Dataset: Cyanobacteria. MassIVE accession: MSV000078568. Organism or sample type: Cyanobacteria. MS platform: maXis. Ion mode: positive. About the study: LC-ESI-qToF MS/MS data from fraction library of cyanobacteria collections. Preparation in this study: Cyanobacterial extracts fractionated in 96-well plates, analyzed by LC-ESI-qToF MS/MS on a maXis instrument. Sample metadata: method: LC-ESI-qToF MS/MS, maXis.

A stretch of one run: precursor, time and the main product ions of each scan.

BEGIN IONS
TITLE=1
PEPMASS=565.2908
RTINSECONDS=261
98.9741 78
133.0646 80
135.0510 75
148.1301 87
161.0599 999
162.0614 153
191.1478 73
205.9645 66
209.1301 73
221.1300 83
264.2672 116
293.1964 73
296.1209 89
300.1934 64
315.1094 64
318.8513 71
339.1219 64
344.2108 83
353.1825 70
353.7251 92
361.1870 73
368.8797 66
389.4100 75
401.6647 66
432.1799 78
432.2379 66
452.2079 219
453.2072 250
517.0145 73
517.1819 94
521.2136 96
551.6021 75
562.3822 68
562.7740 90
563.1896 70
565.2891 646
END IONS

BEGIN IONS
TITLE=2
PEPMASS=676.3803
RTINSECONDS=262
118.0854 75
184.0414 52
215.1247 58
215.1627 54
218.1194 407
219.1252 87
246.1112 530
247.1127 82
294.2403 53
317.1823 93
332.1513 47
332.2060 958
333.2073 307
334.2134 52
337.1211 50
345.1793 293
345.2531 47
346.1862 60
359.1956 281
361.2033 91
363.2133 67
379.2084 92
400.1784 57
416.2589 48
431.2735 422
432.2846 113
444.2489 382
445.2630 214
462.2521 90
493.3781 47
504.1883 53
535.8328 52
586.3558 47
658.3658 63
673.2851 65
676.3820 999
END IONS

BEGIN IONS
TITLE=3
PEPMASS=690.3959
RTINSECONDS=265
218.1179 407
219.1217 75
246.1120 370
247.1147 43
359.1976 999
360.1998 243
361.2007 54
445.2875 41
446.2928 30
458.2576 25
690.3943 184
END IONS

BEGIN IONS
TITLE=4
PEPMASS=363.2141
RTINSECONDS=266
126.0191 108
133.0989 103
136.0380 101
147.1216 97
151.0707 99
159.0079 103
160.0687 103
166.0205 104
167.0685 103
180.0855 99
180.1149 149
190.8974 115
221.1143 327
223.1163 122
228.0901 120
258.1165 189
261.1500 149
263.0970 97
264.2205 101
267.1146 163
276.1676 149
285.1124 207
287.1624 164
289.0730 127
290.1031 104
303.1207 134
313.1809 122
315.1048 111
317.1678 258
318.1739 228
328.1943 115
328.6653 159
344.1901 103
345.2011 134
361.1974 817
363.2126 999
END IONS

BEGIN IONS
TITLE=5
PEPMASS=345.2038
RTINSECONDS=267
91.0544 140
93.0710 102
97.1038 121
109.0597 112
117.0753 121
123.0835 104
123.1122 107
131.0910 130
137.0604 133
139.1125 114
141.0938 145
147.1167 199
160.1116 116
183.1244 104
199.1146 112
200.1223 109
221.1239 109
224.1978 123
232.1283 109
237.1311 133
239.1337 107
241.1261 114
250.0903 130
252.1372 128
261.1548 116
269.1605 169
275.0761 112
276.0961 157
279.1756 119
288.1673 119
291.2025 112
303.1281 121
317.2165 107
343.1837 282
343.2803 109
345.2014 999
END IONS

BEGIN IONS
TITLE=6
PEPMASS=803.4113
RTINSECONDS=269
279.1573 48
299.1424 29
337.1317 29
363.2186 34
392.1560 26
422.2353 35
469.2085 30
484.2469 26
487.2213 160
487.2791 33
488.2833 35
489.2087 54
505.3012 26
547.3235 26
564.3111 41
604.3104 31
604.3616 36
609.3406 26
621.3718 41
633.3326 31
665.3629 140
666.3578 52
681.3904 31
682.4020 35
683.3693 54
684.3637 51
725.3789 37
728.3278 55
729.3537 29
743.3953 93
744.3898 33
754.3209 28
756.3405 28
757.3105 28
801.4209 67
803.4138 999
END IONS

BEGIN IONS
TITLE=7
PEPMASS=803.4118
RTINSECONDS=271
179.0796 56
262.1290 70
290.1331 55
294.1166 60
333.1087 54
403.2170 86
425.2562 55
428.1871 55
431.1534 61
449.1958 59
487.2237 147
488.2318 149
489.2061 75
492.3189 65
514.2247 98
520.2488 82
532.2896 64
548.2496 72
565.2858 55
582.3313 55
590.3187 59
603.3495 123
622.3295 70
633.3349 64
642.3270 63
665.3539 328
666.3552 83
667.3602 63
683.3592 143
684.3923 66
725.3774 77
743.3795 160
744.4009 75
745.3979 82
801.4109 54
803.4079 999
END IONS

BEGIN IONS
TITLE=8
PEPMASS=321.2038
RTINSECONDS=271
48.9146 88
51.0462 70
112.0879 92
131.0857 73
135.0414 70
148.0823 65
149.0954 65
159.1180 71
161.0571 82
162.0564 64
165.0548 67
166.1202 70
189.1275 85
199.1489 68
203.1304 133
215.0162 67
219.9619 88
228.7952 68
238.1678 77
240.0205 74
245.1844 68
253.1586 88
257.7489 86
259.0862 77
261.1857 124
263.2322 82
273.1844 103
278.0436 76
287.1811 80
289.1729 159
291.1996 117
292.2967 68
301.0969 85
311.1360 79
319.2193 224
321.2021 999
END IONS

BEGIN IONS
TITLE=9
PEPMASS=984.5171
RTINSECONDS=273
404.2510 32
604.2960 999
605.3012 273
606.3033 101
END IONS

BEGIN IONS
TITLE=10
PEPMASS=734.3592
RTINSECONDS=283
157.0688 46
193.0871 59
196.0661 48
204.0807 45
235.1348 134
249.1470 45
277.1429 52
303.0866 50
345.2035 102
358.1671 54
365.1771 117
372.1878 95
375.1926 86
377.2042 48
379.2100 243
381.2115 51
395.1930 69
403.2005 52
473.5802 47
514.2247 57
518.2250 57
519.2795 52
520.2396 678
521.2419 341
522.2515 67
532.7499 48
558.4149 48
614.2856 54
628.8292 55
642.3281 51
662.3400 75
681.7964 49
714.3560 79
728.3428 56
730.3476 72
734.3600 999
END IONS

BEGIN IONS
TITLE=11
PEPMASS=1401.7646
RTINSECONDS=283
165.1293 42
245.1108 38
405.2025 28
451.2280 35
490.3408 34
492.3084 32
506.6758 31
517.3719 29
591.3002 34
604.2783 42
604.3175 48
605.3012 30
640.3549 29
656.2988 29
685.4600 32
690.3827 31
712.3799 999
712.6810 33
713.3835 324
713.4623 30
714.0419 30
714.3807 102
728.3342 38
734.3563 63
735.3417 23
736.3586 25
749.3243 30
817.3921 29
834.3854 35
838.2245 28
847.0120 30
1014.3787 38
1361.5985 38
1401.7592 22
END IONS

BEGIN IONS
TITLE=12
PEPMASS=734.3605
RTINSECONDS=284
157.1010 73
161.0572 73
162.0920 77
177.0825 73
263.9789 67
277.1386 67
292.1098 77
321.0511 67
353.1184 67
361.1999 102
364.2569 67
372.1901 149
377.1893 68
379.2087 361
380.2030 84
409.1983 68
465.1370 85
486.3686 75
514.2153 91
518.2379 126
520.0186 70
520.2375 999
520.3247 110
521.2411 530
522.2524 107
522.3085 87
540.7543 68
583.3361 82
662.3347 107
663.3297 98
714.3370 82
714.3690 109
714.4135 128
716.3724 89
730.3329 152
734.3551 779
END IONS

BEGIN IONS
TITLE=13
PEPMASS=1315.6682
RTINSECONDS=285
203.0979 53
235.1277 71
375.1634 53
473.1813 61
483.0909 53
485.1491 55
520.2546 94
562.6741 59
565.2548 62
575.2977 59
604.2948 254
623.5443 62
627.2518 64
641.3781 71
662.3499 99
682.1439 67
698.0961 55
713.3940 55
714.3389 68
715.2595 59
733.4990 56
734.2539 61
734.3596 999
735.3552 415
735.4678 65
736.3559 73
736.3969 147
816.3672 53
969.9938 96
996.9951 55
1020.8346 73
1044.4862 53
1213.5652 67
1214.9801 59
1274.2173 53
1295.6992 65
END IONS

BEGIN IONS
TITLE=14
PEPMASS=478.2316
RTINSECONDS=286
133.0622 36
149.0884 36
159.0857 34
189.0430 34
192.0624 31
227.1458 40
257.0309 39
266.0918 43
276.0796 33
292.1169 42
309.1806 31
313.2113 32
320.8838 39
335.1321 40
338.1558 35
354.0432 46
356.2899 30
364.6635 40
365.1678 53
367.3711 41
369.1433 32
379.3775 40
388.8484 40
393.0750 30
400.0427 51
400.1785 34
403.1138 34
405.1623 30
407.1866 32
427.9243 55
441.3096 32
453.1452 30
475.3056 30
476.1738 38
476.3021 39
478.2328 999
END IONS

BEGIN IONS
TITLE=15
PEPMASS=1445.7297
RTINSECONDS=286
261.1379 80
361.2057 98
379.2069 72
379.2573 72
478.2369 100
604.2856 128
605.3120 82
636.1973 72
662.2319 84
662.3287 86
663.3259 159
708.3041 70
712.3746 66
734.3593 999
735.2614 84
735.3566 882
736.3671 189
737.0076 78
737.3558 98
751.2977 70
804.3227 116
887.8549 82
1021.8596 78
1150.5620 92
1164.6201 86
1189.0702 110
1306.4260 72
1364.5082 102
1443.7518 58
1445.7189 180
END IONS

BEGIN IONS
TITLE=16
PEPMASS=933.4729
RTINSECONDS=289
478.2329 999
479.2352 297
480.2316 324
481.2317 73
END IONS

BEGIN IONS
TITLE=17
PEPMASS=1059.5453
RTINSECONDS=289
142.0909 28
190.9305 30
258.9170 29
260.2061 34
272.0927 35
295.9804 33
341.6712 28
343.1887 28
368.7152 34
404.2696 32
424.2270 37
426.2216 42
478.1304 27
478.2335 606
479.2312 147
479.2387 115
480.2316 244
481.2360 62
494.2137 30
548.2089 27
575.2172 33
604.1609 33
604.2999 999
605.3036 489
606.3077 93
607.3102 64
641.3536 33
656.3169 41
713.2338 28
729.3308 32
734.3732 53
739.8527 29
748.3222 33
822.0135 28
833.4199 34
859.6343 32
END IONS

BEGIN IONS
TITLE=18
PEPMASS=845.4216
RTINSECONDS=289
147.1200 116
274.2275 106
288.8571 91
291.1177 93
387.2272 138
388.1972 89
388.2281 162
389.2214 91
401.6527 122
465.4424 95
478.2344 260
479.2366 219
480.2278 195
481.2333 183
483.3146 130
493.2938 89
515.2117 136
539.1871 102
546.3066 148
547.3052 108
565.1230 100
579.3777 89
606.3148 95
620.7351 106
626.3113 118
647.3417 97
663.4031 120
663.5439 95
665.3540 337
666.3595 162
725.3832 315
726.3680 195
780.3119 104
788.3384 89
819.3849 93
845.4204 999
END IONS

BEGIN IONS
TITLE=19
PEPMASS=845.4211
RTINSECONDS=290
144.0263 49
178.0315 72
187.1479 48
240.1413 46
326.1534 71
363.0959 59
387.2260 170
388.2329 49
418.9756 52
437.2342 47
439.2675 48
473.1689 43
478.2295 175
479.2343 92
480.2312 259
481.2399 170
489.3324 60
504.7871 43
514.1718 47
546.3017 60
548.7310 43
603.3504 78
607.3352 59
608.3658 44
615.2036 46
665.3580 211
666.3541 60
668.7626 46
681.3652 54
687.0243 48
725.3807 255
726.3779 56
727.3752 54
785.3936 61
843.4117 45
845.4238 999
END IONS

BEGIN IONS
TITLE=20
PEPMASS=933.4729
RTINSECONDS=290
478.2331 999
479.2358 327
480.2324 363
481.2353 87
END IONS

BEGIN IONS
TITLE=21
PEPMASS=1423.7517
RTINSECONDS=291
186.1290 86
291.1687 77
409.2270 70
478.2498 154
479.2365 84
480.2296 89
496.2245 67
511.3099 67
515.2328 97
520.2428 80
521.2499 70
522.9553 99
601.9371 77
606.3155 68
656.3159 104
658.3358 123
661.2798 79
662.3407 135
663.3491 108
670.6328 108
670.7410 70
712.3745 195
713.3853 116
728.3403 75
734.3578 999
734.4778 68
735.3614 592
736.3521 120
788.4112 68
848.4435 97
848.5885 86
849.4178 68
853.9658 75
907.7317 86
974.4322 75
1423.7592 186
END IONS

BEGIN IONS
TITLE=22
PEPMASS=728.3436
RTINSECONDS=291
333.1093 46
349.1691 38
363.2171 33
364.6840 58
366.1584 49
368.2260 44
384.1857 53
386.1489 44
397.1436 36
452.2982 35
478.2261 48
485.2372 38
514.2237 463
515.2256 166
515.2802 35
516.2272 52
518.2112 33
518.2664 52
520.2414 48
521.2368 34
529.8183 34
538.2627 39
538.6509 36
540.1208 33
558.1984 34
656.3217 467
657.3271 170
658.3193 65
659.3309 48
674.3407 78
690.3250 49
714.3662 51
717.2896 36
724.3806 33
725.4233 66
728.3428 999
END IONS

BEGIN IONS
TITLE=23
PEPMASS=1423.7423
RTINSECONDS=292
182.0486 58
359.2074 74
452.1754 71
478.2332 172
479.2329 90
481.2513 58
503.1738 60
518.2096 77
520.2375 63
580.3503 73
583.9183 84
597.1512 103
601.7660 60
656.3305 172
657.0892 62
657.3127 145
662.3326 60
664.2924 65
673.2482 79
679.4492 81
701.5295 74
712.3672 120
713.3729 79
714.3661 58
715.3665 62
728.3387 133
733.2906 65
734.3577 999
735.3550 427
736.3618 240
737.3642 128
845.4113 171
846.4380 62
1052.1427 68
1421.7251 71
1423.7537 114
END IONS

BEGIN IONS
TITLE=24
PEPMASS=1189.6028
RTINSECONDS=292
348.0208 31
404.2814 23
475.0365 26
480.2319 36
514.2203 48
520.2367 35
573.6905 25
606.3056 25
642.3164 28
656.3083 61
658.3445 23
659.3311 36
662.3356 108
663.3462 40
683.8245 23
689.8387 36
714.3395 35
714.3764 35
724.3110 31
725.3022 28
728.3416 57
729.3528 68
730.3409 53
733.4672 24
734.3626 999
734.4631 33
735.3625 433
735.4738 31
736.1108 23
736.3634 151
737.3682 35
770.3582 25
879.8017 25
926.3066 31
942.1478 23
1104.8209 23
END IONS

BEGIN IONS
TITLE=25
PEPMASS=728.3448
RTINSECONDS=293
253.8530 58
290.9207 67
315.1042 109
316.1006 61
333.1121 142
366.1709 89
369.1776 62
370.2453 65
380.3161 63
386.2583 61
387.1507 58
399.1832 66
432.1424 63
472.2469 58
478.1693 71
496.2154 94
505.6815 75
514.2218 999
515.2240 315
515.5759 58
516.2234 140
517.2268 58
518.0237 79
518.2227 58
520.2287 87
527.2010 67
533.2414 89
539.7533 58
545.2999 67
555.2772 59
565.2126 61
577.2761 66
615.2822 67
656.3207 172
657.3195 153
728.3441 556
END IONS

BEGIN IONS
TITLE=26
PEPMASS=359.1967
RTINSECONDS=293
96.0866 621
97.0979 500
99.0275 488
105.0707 621
107.0878 544
111.0264 532
120.0835 500
132.0973 643
147.1336 521
148.0500 566
150.0397 544
152.0582 643
152.0753 721
155.0523 688
167.1122 500
170.0815 510
176.0934 500
202.8853 500
208.1237 488
215.8198 510
234.1279 510
241.1075 510
259.1361 500
270.1360 555
293.1451 500
300.9765 555
308.2154 544
315.1268 666
322.3088 610
322.6652 566
336.0727 655
341.0827 710
357.1435 999
357.1869 666
357.6658 588
357.6729 532
END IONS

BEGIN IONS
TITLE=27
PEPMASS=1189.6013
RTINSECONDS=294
514.2205 53
516.2374 41
520.2416 57
521.2515 38
604.2975 61
605.3304 37
606.3053 51
629.3481 36
643.9669 37
656.3079 114
658.3281 55
659.3206 43
660.3152 62
662.2656 33
662.3356 125
663.3339 99
665.3362 33
674.7621 41
692.1406 37
709.0934 43
712.3915 57
714.3181 36
716.2823 36
728.3458 103
729.3524 72
730.3398 42
734.3597 999
734.4562 33
734.6913 34
735.3625 518
736.1972 49
736.3746 140
737.3658 55
757.3323 35
804.4297 38
832.4000 34
END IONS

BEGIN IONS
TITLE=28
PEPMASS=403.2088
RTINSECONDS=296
143.1080 76
156.0357 82
165.0512 150
176.0934 79
187.0696 104
199.0821 82
205.0824 203
219.1017 197
245.1170 167
261.1410 82
272.1483 80
277.1015 113
278.1076 82
278.1536 82
285.1440 199
286.1512 109
293.9566 88
309.1840 80
317.1357 244
318.1478 197
320.0730 84
322.2184 90
325.2358 233
328.6675 85
357.1652 161
364.6743 999
365.1748 556
365.6808 120
367.1776 84
369.1546 113
369.2057 90
370.2086 118
380.8519 106
387.7422 84
400.2201 77
403.2107 125
END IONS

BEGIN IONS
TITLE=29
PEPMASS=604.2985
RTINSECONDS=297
143.1413 27
161.0606 176
163.0843 28
171.1118 44
188.0999 25
226.9567 25
251.0794 27
267.1933 33
274.1452 70
285.2419 25
288.9176 24
290.2657 29
300.1585 29
312.1904 25
317.1827 29
320.1922 31
325.2333 35
349.2618 27
360.2037 27
365.1870 35
365.2354 31
384.2033 29
385.6677 26
404.2551 41
426.2326 36
428.7107 25
447.1948 26
448.5089 32
451.2275 31
478.2380 25
517.6611 30
549.1966 32
599.3365 36
601.2646 134
602.2706 91
604.2979 999
END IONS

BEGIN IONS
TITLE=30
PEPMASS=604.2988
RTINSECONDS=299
158.9702 26
161.0601 135
179.1785 27
215.1274 27
246.1443 56
274.1616 74
274.1911 27
275.1440 44
296.2200 32
337.1902 26
354.2715 29
360.0604 26
361.2094 34
384.2816 32
387.0528 30
392.6527 26
404.2589 36
406.2582 29
426.2326 44
434.2550 27
445.7105 27
461.1111 31
492.1360 29
493.5411 30
507.0385 30
510.5673 29
512.9671 29
535.2701 32
541.8752 33
562.1720 26
601.0630 30
601.2650 141
601.6438 30
602.2645 90
602.3253 27
604.2988 999
END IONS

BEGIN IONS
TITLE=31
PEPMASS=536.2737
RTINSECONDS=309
103.0406 35
137.0778 41
177.1080 34
187.1569 41
237.0884 34
267.1352 31
301.0461 48
306.2307 43
315.1095 34
325.2484 33
342.1683 33
361.6790 41
364.6712 87
374.6668 32
382.2091 34
383.6547 39
384.1376 58
391.2937 36
393.0871 35
398.2655 31
406.4297 41
416.3076 34
424.3543 34
455.9887 36
460.2273 37
464.2197 32
475.4926 33
492.0526 34
493.7406 31
497.0941 34
500.2231 38
514.2326 48
521.2910 32
532.1671 33
534.2745 46
536.2747 999
END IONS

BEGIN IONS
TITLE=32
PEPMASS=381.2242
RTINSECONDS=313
119.0454 89
131.0859 146
142.9367 95
156.0377 93
167.0247 108
173.9002 93
175.1149 102
207.0961 148
209.1133 191
220.9966 106
221.1160 431
222.1189 138
235.1285 180
248.0435 91
264.1611 98
264.2087 93
280.1522 89
281.1379 123
284.1808 91
293.1378 142
295.1967 91
303.1662 97
328.7175 93
330.2312 97
347.2230 465
348.2251 174
357.0417 110
358.0804 89
360.6763 98
363.2042 136
363.6648 104
369.1853 95
378.2667 134
379.2092 157
379.2528 98
381.2196 999
END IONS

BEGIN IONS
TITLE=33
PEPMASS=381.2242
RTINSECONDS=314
136.0774 66
161.0572 70
177.0931 69
181.1178 75
188.1245 75
207.0740 66
207.0974 146
209.1133 101
210.1182 98
219.1421 118
221.1150 620
222.1198 81
235.1298 168
245.1417 69
247.1347 75
252.1086 71
256.1507 123
260.1320 70
261.1469 92
265.7053 70
271.0952 75
272.0923 70
275.1210 70
293.1376 102
305.1807 67
318.2831 174
330.9113 67
331.2168 67
345.2009 69
347.2164 398
348.2173 191
360.6874 74
378.2597 74
379.1950 90
379.2511 102
381.2240 999
END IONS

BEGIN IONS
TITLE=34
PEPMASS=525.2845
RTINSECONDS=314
97.1018 61
102.9495 62
129.0565 71
187.2328 61
217.1668 61
240.2983 58
250.1751 58
292.0963 80
292.2255 62
320.0996 72
336.2294 61
342.0388 60
364.6716 344
365.1766 147
366.0178 65
366.1686 85
366.6654 64
393.2066 73
400.1219 65
424.1978 78
424.2306 62
434.2388 62
435.2578 107
451.2529 62
452.2690 62
458.3157 76
466.3913 62
493.2623 100
496.2320 91
498.9988 105
507.2756 127
508.2747 121
514.2072 97
523.2631 109
523.2820 69
525.2841 999
END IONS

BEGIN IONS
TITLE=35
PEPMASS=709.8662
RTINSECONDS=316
218.1119 126
246.1091 125
275.0852 36
279.1040 52
286.1027 65
347.2133 45
348.2253 47
350.2076 97
359.1957 200
360.1551 33
364.6791 38
381.2281 74
386.2000 34
399.1876 107
400.1888 36
492.2985 86
498.2586 439
499.2634 176
500.2518 42
514.2186 99
520.2871 36
529.8141 35
546.2953 36
563.6479 36
564.3214 137
565.3263 62
566.9746 38
622.6707 36
640.3544 999
641.3585 356
642.3651 95
656.3240 61
685.4654 37
690.3891 47
691.4013 47
709.8594 47
END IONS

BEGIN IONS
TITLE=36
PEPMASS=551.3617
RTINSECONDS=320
105.0033 25
122.8782 28
251.1291 37
252.1783 32
263.1326 439
264.1364 58
265.1443 28
269.1375 55
278.2001 29
278.7183 29
279.1936 272
280.1977 50
281.1418 328
282.1460 124
283.1601 34
293.2015 74
294.2090 36
295.1586 467
296.1628 119
297.1621 33
299.1526 67
301.1718 33
303.2043 26
313.1681 519
314.1696 90
315.1703 32
317.1805 26
331.1785 112
332.1863 36
343.1443 24
365.1618 32
424.2309 34
523.3602 29
537.3798 31
549.2787 25
551.3597 999
END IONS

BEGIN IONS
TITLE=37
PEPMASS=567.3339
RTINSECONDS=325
151.0215 116
182.0970 86
195.0085 114
213.0152 89
227.0539 92
233.1046 154
235.1126 79
257.3150 92
259.0771 79
264.2696 221
279.1040 418
279.1937 165
280.1072 188
294.1854 89
296.1687 84
297.1137 279
298.1166 158
309.1457 104
310.2014 118
311.1301 238
313.1292 156
329.1400 235
330.1399 87
342.1552 102
373.0503 80
439.6971 79
532.5130 79
534.3073 106
535.3091 369
536.3052 209
537.3239 79
550.5151 245
551.5107 95
565.2950 79
565.3350 80
567.3359 999
END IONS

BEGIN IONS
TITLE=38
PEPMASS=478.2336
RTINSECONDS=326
82.0742 22
99.0928 24
104.0693 23
117.0688 25
119.0844 23
131.0915 32
133.0759 25
144.0930 24
147.1263 25
161.1331 23
163.0589 26
163.1225 50
166.0031 23
166.0589 23
169.1017 24
171.1161 26
195.0639 23
278.0606 22
279.1955 23
280.1987 27
304.1753 25
329.1650 22
343.1220 22
344.2215 30
348.2397 22
356.1057 27
381.2364 23
407.2521 22
407.7543 22
423.8618 23
426.9982 22
430.1998 22
445.3659 32
451.5321 23
475.2594 39
478.2335 999
END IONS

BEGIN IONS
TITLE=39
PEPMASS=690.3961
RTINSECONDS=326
97.1010 29
141.0251 29
161.0371 35
181.9599 31
190.1232 36
214.9347 30
216.1825 35
218.1182 426
219.1206 113
222.0689 43
230.0315 30
246.1106 535
247.1175 80
263.1389 35
301.1748 99
302.1688 42
332.2052 34
333.1200 33
339.8926 31
359.1968 999
360.2002 211
361.2068 79
362.1912 36
369.1813 34
434.3129 31
435.1014 29
445.2905 30
448.2903 33
453.2254 35
458.2681 42
478.2387 33
559.0071 29
559.7886 33
587.3373 50
611.2502 35
690.3953 248
END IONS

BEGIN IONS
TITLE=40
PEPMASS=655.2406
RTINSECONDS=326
185.0740 40
185.0971 46
211.1408 37
252.1054 37
279.1980 50
301.1766 63
313.1731 62
345.1527 35
385.6599 35
481.2073 43
495.2354 45
507.1964 38
509.2195 102
510.2290 70
523.1943 75
523.2283 78
524.2348 85
525.2460 72
533.2234 38
534.2160 42
535.2377 70
539.2270 146
540.2343 82
550.2108 51
551.2328 109
552.2384 55
553.2078 104
554.2057 69
568.2287 241
569.2360 127
580.1885 56
595.2191 77
596.2257 48
611.2545 39
653.3012 43
655.2383 999
END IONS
